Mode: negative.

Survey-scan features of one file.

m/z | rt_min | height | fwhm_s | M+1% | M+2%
216.850 | 14.93 | 2.9e1 | 4 | - | -
172.832 | 14.93 | 2.2e1 | 4 | - | -
144.923 | 14.93 | 3.0e1 | 8 | - | -
144.920 | 14.94 | 3.6e1 | 15 | - | -
174.825 | 14.94 | 1.4e1 | 9 | - | -
308.750 | 14.95 | 1.7e1 | 6 | - | -
183.857 | 14.95 | 1.0e1 | 4 | - | -
293.178 | 14.97 | 3.4e1 | 6 | - | -
713.184 | 14.97 | 1.5e1 | 4 | - | -
710.486 | 14.98 | 1.2e1 | 4 | - | -
299.768 | 14.98 | 1.0e1 | 6 | - | -
137.007 | 14.98 | 1.0e1 | 4 | - | -
172.860 | 14.99 | 1.1e1 | 6 | - | -
123.904 | 14.99 | 1.0e1 | 3 | - | -
174.858 | 15.03 | 3.1e1 | 12 | - | -
102.931 | 15.03 | 2.5e1 | 11 | - | -
234.817 | 15.03 | 2.4e1 | 4 | - | -
710.458 | 15.03 | 1.4e1 | 3 | - | -
283.778 | 15.03 | 1.1e1 | 5 | - | -
326.182 | 15.04 | 1.7e1 | 4 | - | -
492.104 | 15.04 | 1.0e1 | 3 | - | -
125.898 | 15.04 | 1.2e1 | 4 | - | -
123.908 | 15.06 | 9.1e0 | 4 | - | -
161.858 | 15.06 | 8.0e0 | 5 | - | -
695.511 | 15.07 | 7.1e0 | 4 | - | -
125.927 | 15.08 | 4.4e1 | 23 | - | -
210.811 | 15.08 | 1.2e1 | 4 | - | -
118.901 | 15.08 | 8.8e0 | 5 | - | -
339.198 | 15.09 | 1.5e1 | 4 | - | -
486.284 | 15.09 | 1.2e1 | 8 | - | -
713.162 | 15.09 | 2.3e1 | 5 | - | -
299.770 | 15.09 | 1.6e1 | 3 | - | -
102.936 | 15.09 | 1.6e1 | 4 | - | -
685.459 | 15.09 | 1.2e1 | 5 | - | -
164.837 | 15.09 | 1.0e1 | 4 | - | -
200.855 | 15.10 | 5.1e1 | 16 | - | -
685.482 | 15.10 | 1.0e1 | 5 | - | -
173.871 | 15.10 | 9.3e0 | 5 | - | -
216.849 | 15.11 | 4.0e1 | 3 | - | -
112.983 | 15.11 | 2.8e1 | 24 | - | -
210.818 | 15.12 | 2.0e1 | 4 | - | -
637.138 | 15.13 | 1.5e1 | 4 | - | -
299.778 | 15.13 | 1.2e1 | 9 | - | -
197.856 | 15.14 | 1.9e1 | 8 | - | -
217.849 | 15.14 | 1.0e1 | 6 | - | -
294.174 | 15.14 | 8.1e0 | 4 | - | -
218.855 | 15.14 | 8.0e0 | 4 | - | -
214.860 | 15.15 | 9.1e0 | 4 | - | -
201.853 | 15.16 | 2.0e1 | 11 | - | -
308.749 | 15.17 | 1.9e1 | 6 | - | -
341.718 | 15.18 | 1.9e1 | 4 | - | -
197.806 | 15.18 | 1.0e1 | 6 | - | -
325.180 | 15.19 | 5.3e1 | 25 | - | -
184.858 | 15.19 | 2.4e1 | 6 | - | -
465.307 | 15.19 | 1.4e1 | 4 | - | -
127.926 | 15.19 | 1.1e1 | 6 | - | -
383.686 | 15.19 | 8.3e0 | 4 | - | -
170.831 | 15.20 | 2.3e1 | 6 | - | -
494.099 | 15.20 | 1.4e1 | 5 | - | -
169.872 | 15.20 | 1.1e1 | 6 | - | -
708.472 | 15.20 | 9.1e0 | 5 | - | -
174.864 | 15.20 | 2.9e1 | 12 | - | -
326.192 | 15.20 | 1.1e1 | 5 | - | -
141.922 | 15.21 | 1.4e1 | 5 | - | -
724.499 | 15.22 | 7.1e0 | 4 | - | -
137.891 | 15.23 | 9.1e0 | 7 | - | -
395.256 | 15.24 | 4.4e1 | 9 | - | -
136.891 | 15.24 | 4.3e1 | 29 | - | -
102.935 | 15.24 | 1.8e1 | 4 | - | -
198.863 | 15.25 | 1.0e1 | 3 | - | -
142.932 | 15.25 | 9.2e0 | 5 | - | -
126.929 | 15.25 | 8.1e0 | 4 | - | -
216.852 | 15.26 | 4.5e1 | 5 | - | -
208.824 | 15.26 | 2.4e1 | 5 | - | -
201.849 | 15.26 | 1.8e1 | 3 | - | -
711.465 | 15.27 | 1.3e1 | 3 | - | -
684.463 | 15.28 | 2.0e1 | 4 | - | -
172.865 | 15.29 | 1.6e1 | 11 | - | -
465.335 | 15.31 | 1.7e1 | 4 | - | -
263.168 | 15.31 | 1.5e1 | 5 | - | -
120.898 | 15.31 | 1.1e1 | 9 | - | -
174.861 | 15.32 | 2.9e1 | 4 | - | -
210.823 | 15.32 | 2.3e1 | 5 | - | -
190.855 | 15.32 | 1.3e1 | 5 | - | -
125.925 | 15.33 | 4.8e1 | 13 | - | -
208.823 | 15.33 | 2.0e1 | 6 | - | -
306.736 | 15.33 | 7.1e0 | 5 | - | -
114.934 | 15.34 | 3.4e1 | 20 | - | -
485.275 | 15.34 | 3.4e1 | 25 | 30 | -
102.934 | 15.35 | 2.3e1 | 6 | - | -
126.931 | 15.35 | 1.3e1 | 6 | - | -
457.311 | 15.36 | 4.2e1 | 9 | - | -
174.866 | 15.37 | 2.4e1 | 4 | - | -
272.787 | 15.37 | 2.2e1 | 8 | - | -
184.860 | 15.37 | 1.7e1 | 4 | - | -
141.920 | 15.37 | 9.1e0 | 8 | - | -
287.767 | 15.38 | 1.5e1 | 6 | - | -
123.902 | 15.39 | 1.5e1 | 8 | - | -
492.097 | 15.39 | 1.0e1 | 3 | - | -
339.195 | 15.40 | 1.9e1 | 12 | - | -
263.158 | 15.41 | 1.8e1 | 3 | - | -
210.821 | 15.42 | 2.3e1 | 5 | - | -
234.816 | 15.42 | 1.9e1 | 3 | - | -
217.850 | 15.42 | 1.6e1 | 5 | - | -
114.933 | 15.43 | 3.5e1 | 10 | - | -
127.929 | 15.43 | 1.7e1 | 5 | - | -
170.829 | 15.43 | 1.1e1 | 7 | - | -
637.140 | 15.43 | 1.0e1 | 6 | - | -
263.164 | 15.44 | 1.7e1 | 3 | - | -
685.473 | 15.44 | 1.7e1 | 4 | - | -
137.009 | 15.44 | 7.5e0 | 5 | - | -
925.229 | 15.45 | 2.4e1 | 9 | - | -
125.927 | 15.46 | 5.0e1 | 37 | - | -
713.165 | 15.46 | 3.5e1 | 6 | - | -
306.747 | 15.46 | 1.4e1 | 5 | - | -
101.930 | 15.47 | 4.3e1 | 36 | - | -
274.784 | 15.47 | 2.8e1 | 11 | - | -
376.711 | 15.47 | 9.1e0 | 5 | - | -
136.892 | 15.48 | 3.8e1 | 12 | - | -
198.861 | 15.48 | 1.6e1 | 5 | - | -
141.927 | 15.48 | 1.2e1 | 8 | - | -
126.928 | 15.48 | 9.1e0 | 5 | - | -
699.487 | 15.49 | 1.3e1 | 8 | - | -
190.860 | 15.49 | 1.1e1 | 12 | - | -
144.920 | 15.50 | 4.4e1 | 14 | - | -
208.822 | 15.50 | 2.0e1 | 6 | - | -
118.925 | 15.51 | 2.5e1 | 7 | - | -
102.932 | 15.51 | 2.0e1 | 4 | - | -
308.758 | 15.51 | 1.6e1 | 5 | - | -
176.865 | 15.51 | 1.2e1 | 4 | - | -
234.811 | 15.52 | 2.0e1 | 4 | - | -
476.191 | 15.52 | 1.8e1 | 4 | - | -
287.783 | 15.52 | 9.7e0 | 4 | - | -
123.897 | 15.52 | 9.1e0 | 5 | - | -
666.040 | 15.53 | 9.1e0 | 5 | - | -
293.175 | 15.53 | 4.3e1 | 4 | - | -
683.458 | 15.53 | 3.5e1 | 7 | - | -
308.748 | 15.53 | 2.3e1 | 16 | - | -
457.309 | 15.55 | 1.5e1 | 4 | - | -
685.484 | 15.55 | 1.5e1 | 5 | - | -
713.166 | 15.56 | 2.7e1 | 5 | - | -
471.312 | 15.56 | 1.1e1 | 7 | - | -
198.865 | 15.58 | 1.9e1 | 5 | - | -
492.115 | 15.58 | 1.6e1 | 5 | - | -
135.893 | 15.58 | 1.5e1 | 5 | - | -
114.933 | 15.59 | 3.9e1 | 8 | - | -
406.263 | 15.59 | 3.3e1 | 19 | - | -
627.425 | 15.59 | 2.9e1 | 7 | - | -
299.774 | 15.59 | 1.6e1 | 7 | - | -
136.888 | 15.60 | 3.9e1 | 4 | - | -
144.920 | 15.60 | 3.2e1 | 4 | - | -
174.865 | 15.60 | 2.1e1 | 5 | - | -
197.805 | 15.60 | 1.6e1 | 5 | - | -
160.848 | 15.60 | 1.2e1 | 3 | - | -
123.901 | 15.61 | 1.3e1 | 5 | - | -
683.470 | 15.62 | 3.3e1 | 5 | - | -
381.269 | 15.63 | 3.4e1 | 4 | - | -
789.185 | 15.63 | 1.1e1 | 4 | - | -
160.911 | 15.63 | 5.1e0 | 3 | - | -
136.894 | 15.64 | 3.5e1 | 5 | - | -
712.538 | 15.64 | 7.5e0 | 3 | - | -
317.779 | 15.64 | 7.1e0 | 5 | - | -
925.206 | 15.64 | 2.7e1 | 6 | 59 | -
290.782 | 15.64 | 2.0e1 | 5 | - | -
714.167 | 15.64 | 1.7e1 | 5 | - | -
141.923 | 15.64 | 1.4e1 | 4 | - | -
926.225 | 15.64 | 1.3e1 | 5 | - | -
293.172 | 15.65 | 3.7e1 | 5 | - | -
406.270 | 15.65 | 3.5e1 | 11 | - | -
683.457 | 15.65 | 3.3e1 | 5 | - | -
113.925 | 15.66 | 3.7e1 | 30 | - | -
208.821 | 15.66 | 2.4e1 | 9 | - | -
183.856 | 15.67 | 1.5e1 | 12 | - | -
135.890 | 15.67 | 1.2e1 | 5 | - | -
531.109 | 15.67 | 1.1e1 | 6 | - | -
485.279 | 15.68 | 2.3e1 | 3 | - | -
198.860 | 15.68 | 1.8e1 | 4 | - | -
492.100 | 15.70 | 1.6e1 | 6 | - | -
481.324 | 15.70 | 1.3e1 | 6 | - | -
1001.236 | 15.70 | 1.3e1 | 2 | - | -
236.808 | 15.70 | 9.1e0 | 5 | - | -
306.745 | 15.70 | 1.3e1 | 5 | - | -
681.467 | 15.71 | 1.5e1 | 5 | - | -
325.182 | 15.72 | 3.4e1 | 6 | - | -
118.928 | 15.72 | 3.3e1 | 11 | - | -
714.176 | 15.72 | 1.7e1 | 10 | - | -
274.784 | 15.73 | 2.4e1 | 6 | - | -
102.941 | 15.73 | 1.9e1 | 2 | - | -
112.984 | 15.74 | 4.5e1 | 27 | - | -
683.467 | 15.74 | 3.9e1 | 9 | - | -
184.860 | 15.74 | 2.1e1 | 8 | - | -
216.851 | 15.75 | 5.1e1 | 32 | - | -
709.477 | 15.75 | 2.9e1 | 7 | - | -
263.160 | 15.76 | 2.8e1 | 3 | - | -
425.262 | 15.76 | 1.5e1 | 5 | - | -
135.894 | 15.78 | 1.4e1 | 9 | - | -
388.716 | 15.79 | 8.0e0 | 5 | - | -
325.178 | 15.80 | 3.8e1 | 12 | - | -
169.878 | 15.80 | 1.5e1 | 3 | - | -
234.818 | 15.81 | 3.0e1 | 11 | - | -
